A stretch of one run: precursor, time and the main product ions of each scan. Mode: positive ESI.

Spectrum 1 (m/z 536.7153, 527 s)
117.087 (rel. 21)
175.009 (rel. 11)
186.123 (rel. 11)
196.159 (rel. 12)
227.202 (rel. 10)
281.299 (rel. 25)
282.278 (rel. 100)
284.282 (rel. 12)
312.278 (rel. 9)
355.079 (rel. 21)
363.165 (rel. 15)
371.115 (rel. 19)
375.086 (rel. 12)
534.569 (rel. 17)

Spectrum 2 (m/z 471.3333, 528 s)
147.109 (rel. 10)
238.099 (rel. 6)
239.108 (rel. 9)
329.224 (rel. 7)
336.992 (rel. 15)
408.270 (rel. 8)
433.301 (rel. 7)
469.268 (rel. 10)
469.333 (rel. 8)
471.328 (rel. 100)

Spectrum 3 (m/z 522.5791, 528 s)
115.073 (rel. 50)
139.939 (rel. 58)
185.067 (rel. 40)
190.905 (rel. 93)
191.903 (rel. 50)
227.195 (rel. 45)
242.240 (rel. 53)
271.286 (rel. 37)
282.279 (rel. 42)
297.255 (rel. 45)
399.241 (rel. 52)
505.520 (rel. 38)
516.612 (rel. 45)
519.317 (rel. 100)

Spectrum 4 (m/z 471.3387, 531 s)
112.998 (rel. 100)
121.103 (rel. 88)
231.170 (rel. 76)
346.234 (rel. 62)
383.758 (rel. 97)
429.322 (rel. 68)
468.277 (rel. 53)
469.339 (rel. 71)

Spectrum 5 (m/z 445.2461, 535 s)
85.028 (rel. 9)
107.088 (rel. 12)
165.076 (rel. 11)
177.158 (rel. 12)
203.105 (rel. 8)
231.130 (rel. 8)
328.206 (rel. 10)
399.224 (rel. 9)
427.347 (rel. 9)
429.089 (rel. 7)
443.037 (rel. 13)
443.299 (rel. 23)
443.328 (rel. 36)
445.240 (rel. 100)

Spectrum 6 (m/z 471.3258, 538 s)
97.065 (rel. 12)
175.126 (rel. 15)
205.772 (rel. 12)
251.044 (rel. 12)
259.188 (rel. 8)
302.801 (rel. 9)
422.030 (rel. 9)
454.002 (rel. 11)
466.123 (rel. 8)
468.537 (rel. 9)
469.239 (rel. 9)
469.379 (rel. 13)
469.439 (rel. 10)
471.327 (rel. 100)

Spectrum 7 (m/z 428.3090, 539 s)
109.097 (rel. 38)
121.029 (rel. 35)
165.087 (rel. 42)
249.222 (rel. 51)
366.187 (rel. 42)
387.230 (rel. 31)
409.217 (rel. 26)
428.309 (rel. 100)

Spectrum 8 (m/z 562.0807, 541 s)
117.090 (rel. 3)
281.296 (rel. 13)
282.232 (rel. 4)
282.277 (rel. 100)
283.280 (rel. 4)
299.304 (rel. 23)
309.328 (rel. 16)
310.308 (rel. 83)
311.312 (rel. 17)
327.340 (rel. 20)
547.563 (rel. 3)
559.378 (rel. 14)
559.475 (rel. 3)
560.472 (rel. 3)

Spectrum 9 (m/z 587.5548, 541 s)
81.070 (rel. 3)
101.059 (rel. 3)
115.079 (rel. 5)
117.080 (rel. 4)
185.113 (rel. 4)
312.295 (rel. 4)
348.771 (rel. 5)
509.306 (rel. 3)
530.511 (rel. 4)
567.595 (rel. 4)
584.919 (rel. 5)
585.473 (rel. 12)
586.049 (rel. 7)
587.550 (rel. 100)

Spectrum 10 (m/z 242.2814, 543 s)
85.101 (rel. 2)
120.005 (rel. 3)
156.136 (rel. 3)
195.110 (rel. 4)
198.953 (rel. 2)
215.101 (rel. 3)
224.186 (rel. 3)
242.282 (rel. 100)

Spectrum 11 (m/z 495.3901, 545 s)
87.046 (rel. 17)
98.983 (rel. 100)
107.964 (rel. 15)
115.077 (rel. 15)
135.116 (rel. 13)
140.107 (rel. 17)
147.115 (rel. 14)
190.899 (rel. 20)
223.113 (rel. 13)
243.288 (rel. 15)
270.313 (rel. 19)
397.201 (rel. 17)
436.362 (rel. 15)
475.402 (rel. 17)

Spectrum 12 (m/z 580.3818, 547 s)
87.041 (rel. 15)
117.090 (rel. 27)
191.149 (rel. 13)
255.231 (rel. 21)
282.273 (rel. 16)
293.169 (rel. 13)
296.255 (rel. 15)
310.310 (rel. 14)
360.762 (rel. 14)
577.483 (rel. 22)
577.928 (rel. 28)
578.386 (rel. 13)
578.424 (rel. 13)
580.390 (rel. 100)

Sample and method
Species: Homo sapiens
Mass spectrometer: maXis impact HD
Preparation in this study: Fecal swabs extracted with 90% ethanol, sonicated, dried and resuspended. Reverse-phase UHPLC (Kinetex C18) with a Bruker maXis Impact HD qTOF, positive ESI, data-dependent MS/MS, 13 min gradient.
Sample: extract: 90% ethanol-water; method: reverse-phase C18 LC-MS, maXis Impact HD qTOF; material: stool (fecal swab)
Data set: American Gut Phase 1 - Metabolomics
